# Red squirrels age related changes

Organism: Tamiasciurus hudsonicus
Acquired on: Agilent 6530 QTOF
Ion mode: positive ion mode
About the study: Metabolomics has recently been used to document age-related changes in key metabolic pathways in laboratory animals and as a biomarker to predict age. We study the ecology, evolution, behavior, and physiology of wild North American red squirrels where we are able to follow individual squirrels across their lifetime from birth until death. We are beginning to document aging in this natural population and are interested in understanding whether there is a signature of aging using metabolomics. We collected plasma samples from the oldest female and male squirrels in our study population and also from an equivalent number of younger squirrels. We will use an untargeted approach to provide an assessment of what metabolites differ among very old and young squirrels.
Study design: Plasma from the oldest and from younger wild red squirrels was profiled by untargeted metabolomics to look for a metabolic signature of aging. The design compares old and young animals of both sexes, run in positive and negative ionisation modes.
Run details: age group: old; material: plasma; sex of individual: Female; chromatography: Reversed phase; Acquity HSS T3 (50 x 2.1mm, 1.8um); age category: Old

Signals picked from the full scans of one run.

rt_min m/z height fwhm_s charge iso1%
27.57 669.550 3.4e4 11 1 44
27.61 644.597 4.5e4 7 1 47
27.72 881.758 4.1e4 61 1 60
27.80 84.960 3.8e4 95 1 2
27.82 670.606 3.1e4 8 - -
27.82 671.593 2.4e4 8 - -
27.98 815.703 8.5e4 7 1 52
27.99 837.686 3.7e4 6 1 53
28.10 185.002 3.2e4 17 - -
28.13 882.009 3.6e4 15 - -
28.18 920.002 2.8e4 17 - -
28.19 84.953 3.8e4 17 - -
28.23 903.745 5.8e4 4 - -
28.27 168.994 3.3e4 17 - -
28.28 904.003 6.4e4 17 1 64
28.32 84.960 3.8e4 3 - -
28.32 184.986 2.9e4 3 - -
28.32 905.758 2.5e4 3 1 43
28.39 903.744 6.7e4 19 - -
28.39 184.986 3.0e4 19 - -
28.40 881.758 3.0e4 15 1 59
28.42 919.738 2.5e4 17 - -
28.43 904.749 4.2e4 19 - -
28.45 645.545 2.7e4 9 1 41
28.51 658.613 4.5e4 9 1 46
28.52 920.006 2.3e4 4 - -
28.55 168.983 2.9e4 19 - -
28.61 143.959 3.4e4 19 - -
28.62 168.994 3.2e4 17 1 17
28.62 904.002 6.5e4 18 1 64
28.66 143.964 3.5e4 17 - -
28.71 84.952 3.9e4 17 - -
28.81 929.966 3.3e4 14 1 64
28.82 906.016 5.3e4 17 1 55
28.96 168.983 3.0e4 11 - -
29.03 168.994 2.9e4 17 - -
29.08 185.001 3.0e4 17 - -
29.13 903.746 2.9e4 5 - -
29.15 906.014 6.5e4 17 - -
29.20 907.017 3.9e4 17 - -
29.33 929.695 6.0e4 10 1 62
29.61 672.628 5.6e4 10 1 49
29.61 650.646 2.7e4 10 1 46
29.80 929.698 5.0e4 18 1 62
